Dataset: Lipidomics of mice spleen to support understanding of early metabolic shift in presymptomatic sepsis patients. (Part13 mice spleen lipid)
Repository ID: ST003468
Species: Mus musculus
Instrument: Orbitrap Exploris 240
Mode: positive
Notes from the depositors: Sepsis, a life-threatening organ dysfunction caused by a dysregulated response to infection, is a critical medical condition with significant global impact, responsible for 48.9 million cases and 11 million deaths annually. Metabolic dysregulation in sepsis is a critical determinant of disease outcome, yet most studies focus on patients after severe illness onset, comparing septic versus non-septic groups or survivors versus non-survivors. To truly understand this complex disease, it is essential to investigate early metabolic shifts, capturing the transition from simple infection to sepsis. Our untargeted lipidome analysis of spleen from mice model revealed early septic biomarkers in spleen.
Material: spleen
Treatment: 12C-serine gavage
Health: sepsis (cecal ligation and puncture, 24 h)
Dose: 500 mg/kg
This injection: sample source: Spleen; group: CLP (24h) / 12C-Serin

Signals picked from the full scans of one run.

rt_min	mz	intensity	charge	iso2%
3.13	615.456	3.3e5	2	-
3.13	429.279	3.1e5	-	-
3.13	822.564	2.4e5	1	-
3.14	370.368	4.7e5	1	-
3.14	517.345	4.5e5	1	-
3.14	745.490	3.4e5	1	-
3.14	453.253	3.3e5	-	-
3.14	816.575	2.6e5	1	-
3.14	725.610	2.3e5	1	-
3.14	298.310	2.3e5	-	-
3.16	770.535	2.5e6	1	14
3.16	791.548	2.2e6	1	38
3.16	741.583	1.6e6	1	15
3.16	818.566	1.5e6	1	-
3.16	397.272	1.5e6	1	-
3.16	1121.867	1.1e6	1	-
3.16	741.092	9.8e5	-	-
3.16	785.599	9.1e5	1	29
3.16	760.647	8.1e5	1	12
3.16	853.538	7.8e5	1	18
3.16	768.578	7.6e5	-	-
3.16	427.290	6.8e5	1	-
3.16	763.053	5.8e5	1	-
3.16	460.258	4.4e5	-	-
3.16	869.563	4.4e5	1	-
3.16	854.488	4.1e5	1	-
3.16	825.534	4.0e5	1	-
3.16	376.342	4.0e5	1	-
3.16	549.454	3.8e5	2	-
3.16	790.557	3.4e5	-	-
3.16	768.650	3.3e5	1	-
3.16	765.607	3.2e5	1	-
3.16	984.211	2.6e5	2	-
3.16	1149.856	2.5e5	1	-
3.17	371.240	7.3e5	-	-
3.17	762.570	5.9e5	-	-
3.17	785.548	4.7e5	1	15
3.17	503.329	3.6e5	-	-
3.17	1037.828	2.9e5	-	-
3.17	304.300	2.5e5	-	-
3.17	805.566	2.1e5	-	-
3.18	690.139	1.0e6	1	50
3.18	814.559	3.0e5	-	-
3.18	593.442	2.1e5	2	-
3.19	511.257	7.6e5	1	-
3.19	331.248	3.2e5	-	-
3.19	610.489	3.1e5	-	-
3.19	792.512	2.6e5	-	-
3.19	310.311	2.5e5	-	-
3.19	654.332	2.5e5	-	-
3.19	527.221	2.4e5	-	-
3.19	373.081	2.1e5	-	-
3.20	336.326	9.7e5	1	-
3.20	597.115	4.1e5	1	39
3.20	579.105	2.6e5	-	-
3.20	788.544	2.6e5	-	-
3.20	556.442	2.3e5	-	-
3.20	484.384	2.1e5	-	-
3.21	798.700	1.7e6	1	15
3.21	770.668	1.6e6	1	14
3.21	784.685	4.9e5	-	-
3.21	797.703	4.6e5	-	-
3.21	595.158	4.5e5	-	-
3.21	772.464	4.4e5	1	26
3.21	716.401	4.0e5	1	-
3.21	642.175	3.9e5	-	-
3.21	625.346	3.0e5	-	-
3.21	658.228	2.8e5	-	-
3.22	593.158	1.1e6	-	-
3.22	594.158	7.1e5	-	-
3.22	571.429	3.5e5	2	-
3.23	550.235	2.4e6	1	29
3.23	564.251	6.6e5	1	34
3.23	635.128	5.4e5	1	44
3.24	505.178	1.3e6	1	27
3.24	449.115	1.2e6	1	-
3.24	658.203	9.4e5	1	42
3.24	686.236	5.4e5	1	44
3.24	672.217	4.4e5	-	-
3.24	379.282	3.8e5	-	-
3.24	359.029	3.4e5	-	-
3.24	549.416	3.4e5	2	-
3.24	403.277	3.0e5	-	-
3.24	523.096	2.9e5	-	-
3.24	357.300	2.6e5	-	-
3.24	651.102	2.6e5	-	-
3.24	526.431	2.6e5	-	-
3.24	345.279	2.4e5	-	-
3.24	543.133	2.3e5	-	-
3.25	631.172	1.0e6	1	30
3.25	391.284	9.2e5	1	-
3.25	464.374	7.1e5	1	-
3.25	324.362	5.9e5	-	-
3.25	360.363	4.3e5	-	-
3.25	436.342	3.7e5	1	-
3.25	450.358	3.3e5	-	-
3.25	566.462	3.0e5	-	-
3.25	539.147	2.5e5	-	-
3.26	447.099	1.6e6	1	27
3.26	559.131	9.8e5	1	37
3.26	413.266	6.2e5	1	-
3.26	537.148	5.8e5	-	-
3.26	415.037	5.8e5	1	-
3.26	596.223	5.7e5	-	-
3.26	597.223	4.5e5	1	-
3.26	512.416	2.5e5	-	-
3.26	288.922	2.5e5	-	-
3.26	203.081	2.2e5	-	-
3.28	503.108	1.8e6	1	25
3.28	582.207	1.3e6	1	33
3.28	575.105	9.2e5	1	48
3.28	431.068	2.1e5	1	-
3.29	524.130	1.4e6	1	38
3.29	507.103	1.1e6	1	27
3.29	778.211	8.7e5	-	-
3.29	779.212	7.0e5	-	-
3.29	780.210	5.9e5	1	-
3.29	505.085	3.6e5	1	-
3.29	527.403	2.1e5	-	-
3.30	568.192	1.1e6	1	33
3.30	656.226	9.9e5	1	34
3.30	521.117	7.6e5	1	31
3.30	470.421	7.6e5	1	-
3.30	482.405	3.3e5	-	-
3.30	552.447	2.9e5	1	-
3.30	633.150	2.4e5	-	-
3.30	764.159	2.1e5	1	-
3.32	522.436	2.4e5	-	-
3.33	241.180	1.5e6	1	-
3.33	763.606	1.4e6	1	16
3.33	388.342	1.3e6	1	-
3.33	414.358	4.4e5	-	-
3.33	389.397	3.1e5	-	-
3.33	301.237	2.2e5	-	-
3.34	430.389	2.3e6	1	3
3.34	593.158	8.4e5	1	35
3.34	602.432	3.8e5	-	-
3.34	840.160	3.7e5	-	-
3.34	841.159	3.5e5	1	36
3.34	529.345	3.4e5	1	-
3.34	263.237	3.3e5	-	-
3.34	295.263	3.1e5	1	-
3.34	402.358	2.5e5	-	-
3.36	588.447	4.6e5	1	-
3.36	690.138	2.5e5	1	54
3.37	593.403	3.0e5	1	-
3.39	644.511	2.2e5	-	-
3.40	452.446	7.1e5	1	-
3.40	778.210	4.8e5	1	51
3.40	524.130	2.6e5	1	-
3.42	340.284	4.0e5	2	-
3.43	506.209	3.7e5	1	-
3.43	552.462	2.7e5	1	-
3.43	679.562	2.5e5	1	-
3.43	221.084	2.5e5	-	-
3.44	297.082	1.8e6	-	-
3.44	355.070	1.2e6	1	14
3.44	299.062	8.3e5	1	17
3.44	461.151	4.4e5	1	32
3.44	298.082	3.6e5	-	-
3.44	281.051	3.3e5	-	-
3.44	479.373	2.8e5	-	-
3.44	499.107	2.7e5	1	31
3.44	299.078	2.6e5	-	-
3.45	593.158	1.2e6	1	-
3.45	656.226	1.2e6	1	-
3.45	431.068	9.5e5	1	23
3.45	649.124	4.3e5	1	-
3.45	611.167	4.2e5	-	-
3.45	671.242	3.7e5	-	-
3.45	759.566	3.4e5	1	31
3.45	684.258	3.1e5	1	-
3.45	429.089	3.0e5	1	25
3.45	633.148	2.7e5	-	-
3.45	613.169	2.1e5	-	-
3.46	658.204	2.5e6	1	43
3.46	595.135	1.4e6	1	40
3.46	635.128	1.2e6	1	39
3.46	521.118	1.0e6	1	28
3.46	686.234	3.8e5	-	-
3.46	523.095	3.4e5	1	-
3.46	612.167	3.1e5	-	-
3.46	687.236	2.7e5	-	-
3.47	672.219	1.0e6	1	47
3.47	651.102	9.3e5	1	49
3.48	812.567	3.9e5	1	-
3.48	756.505	3.8e5	1	-
3.52	512.468	7.7e5	1	6
3.53	558.405	4.4e5	1	-
3.54	690.140	4.3e5	1	45
3.56	473.318	1.5e6	1	6
3.56	584.452	8.8e5	1	10
3.56	518.376	4.0e5	1	-
3.57	368.425	1.6e6	1	5
3.57	631.195	3.0e5	1	-
3.57	281.052	2.9e5	-	-
3.57	438.379	2.4e5	-	-
3.58	566.176	2.0e6	1	34
3.58	299.062	1.2e6	-	-
3.58	580.192	5.4e5	1	27
